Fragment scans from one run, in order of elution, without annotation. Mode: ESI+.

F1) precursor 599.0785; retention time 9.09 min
(117.0956,100), (447.2946,92), (389.2524,80), (505.3362,73), (175.1360,58), (563.3749,47), (595.3669,41), (331.2096,38), (363.2012,34), (313.2001,33), (371.2418,33), (87.0498,32), (421.2426,32), (157.1259,32), (596.3834,31), (537.3239,30), (133.0894,29), (479.2845,27), (115.0798,26), (305.1597,26), (425.2639,26), (177.1165,25)

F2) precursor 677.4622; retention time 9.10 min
(117.0946,100), (175.1366,86), (133.0909,61), (89.0646,46), (177.1155,46), (99.0861,38), (674.1049,31), (447.2849,30), (115.0810,29), (233.1769,28), (157.1251,28), (639.3965,27), (651.4252,26), (361.2227,26), (377.2153,25), (521.3268,25), (593.3821,24), (463.2849,24), (507.3108,23), (623.3898,23), (405.2472,23), (674.4374,22)

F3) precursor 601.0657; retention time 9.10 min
(601.0646,100), (117.0949,11), (389.2530,11), (447.2936,11), (175.1358,8), (505.3349,7), (595.3683,7), (563.3781,7), (313.1993,6), (363.1998,5), (133.0893,5), (537.3262,5), (233.1770,5), (483.3068,4), (371.2408,4), (305.1599,4), (512.3260,4), (331.2096,4), (448.2957,4), (421.2412,3), (454.2846,3), (425.2650,3)

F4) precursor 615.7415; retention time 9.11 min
(615.7400,100), (447.2928,17), (505.3300,17), (117.0953,16), (389.2487,11), (563.3756,11), (175.1367,8), (581.3463,7), (349.1831,6), (418.2549,6), (523.3104,5), (313.1994,5), (407.2220,5), (133.0908,5), (186.1269,5), (233.1740,4), (157.1256,4), (505.8215,4), (331.2095,4), (448.2980,4), (157.1087,4), (371.2401,4)

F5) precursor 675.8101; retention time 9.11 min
(117.0962,100), (175.1359,81), (133.0900,66), (673.7664,48), (674.1029,43), (99.0865,42), (177.1160,42), (447.2893,38), (673.4313,37), (115.0797,37), (233.1777,34), (593.3851,33), (651.4345,32), (87.0499,32), (349.1842,32), (89.0630,31), (505.3351,30), (157.1262,29), (389.2496,29), (477.3064,29), (405.2459,27), (393.2089,26)

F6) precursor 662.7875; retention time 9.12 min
(133.0908,100), (117.0956,72), (175.1370,68), (177.1161,55), (99.0858,48), (89.0643,42), (233.1795,42), (115.0798,38), (659.7703,36), (447.2904,35), (157.1268,35), (659.4390,34), (565.3560,33), (637.4122,32), (87.0495,32), (405.2481,31), (593.3834,31), (623.3925,30), (407.2295,28), (435.2557,28), (579.3721,27), (477.3060,27)

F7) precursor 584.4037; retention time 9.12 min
(447.2937,100), (389.2527,80), (117.0954,76), (505.3340,59), (301.1566,57), (175.1365,50), (319.1753,34), (133.0899,34), (493.2976,34), (313.2022,33), (563.3795,32), (331.2116,30), (551.3398,29), (299.1419,29), (448.2955,28), (233.1779,27), (461.2872,27), (435.2538,26), (564.3801,25), (403.2545,25), (377.2165,24), (490.3102,24)

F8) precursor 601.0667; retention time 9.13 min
(601.0643,100), (117.0956,14), (505.3351,11), (447.2936,11), (389.2543,11), (175.1373,8), (563.3771,7), (313.2010,6), (331.2100,6), (371.2443,6), (595.3685,6), (363.1994,5), (305.1585,5), (448.2940,5), (233.1776,4), (425.2656,4), (599.3940,4), (537.3226,4), (396.2446,4), (454.2866,4), (173.1021,4), (115.0789,4)

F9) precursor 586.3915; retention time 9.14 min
(586.3884,100), (301.1567,22), (447.2915,12), (389.2521,11), (505.3336,11), (117.0958,8), (563.3755,8), (299.1418,7), (313.2012,7), (377.2193,6), (331.2135,6), (461.2918,5), (371.2419,5), (432.2722,5), (493.2993,5), (584.6299,5), (175.1362,5), (319.1771,4), (490.3098,4), (89.0648,4), (506.3399,4), (374.2299,4)

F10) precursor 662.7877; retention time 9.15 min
(117.0956,100), (175.1377,76), (447.2917,60), (133.0912,50), (389.2489,48), (177.1168,45), (505.3359,44), (233.1778,43), (89.0653,42), (157.1260,41), (115.0813,35), (659.4346,35), (99.0857,35), (433.2726,32), (87.0499,30), (621.4116,28), (563.3796,27), (607.3954,24), (477.3090,22), (166.0939,22), (611.3703,22), (144.0811,21)

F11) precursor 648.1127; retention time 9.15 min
(117.0956,100), (133.0907,78), (175.1371,65), (99.0848,46), (645.0906,45), (89.0654,44), (157.1257,44), (644.7567,44), (177.1161,42), (87.0491,39), (623.3996,38), (449.2736,37), (233.1759,37), (389.2515,37), (447.2881,35), (115.0792,35), (405.2478,35), (593.3906,34), (361.2214,33), (505.3322,33), (419.2659,31), (391.2367,31)

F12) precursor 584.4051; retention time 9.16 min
(389.2519,100), (447.2954,83), (117.0958,76), (505.3293,59), (175.1368,51), (301.1559,50), (563.3770,39), (581.7192,38), (581.3805,37), (448.3015,36), (581.0443,32), (432.2711,32), (435.2530,31), (331.2122,31), (551.3439,28), (461.2964,27), (490.3133,27), (493.2996,26), (377.2175,23), (177.1146,23), (319.1737,22), (371.2431,22)

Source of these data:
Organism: Mus musculus
Acquired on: impact
This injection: time: day 28 post-infection; treatment: Trypanosoma cruzi infection (CL+Luc); extract: 50% methanol; latitude and longitude as deposited: 32.84 N, 117.26 W; health: Chagas disease (infected); material: feces; infection phase: post; method: LC-MS C18 positive ESI, maXis Impact
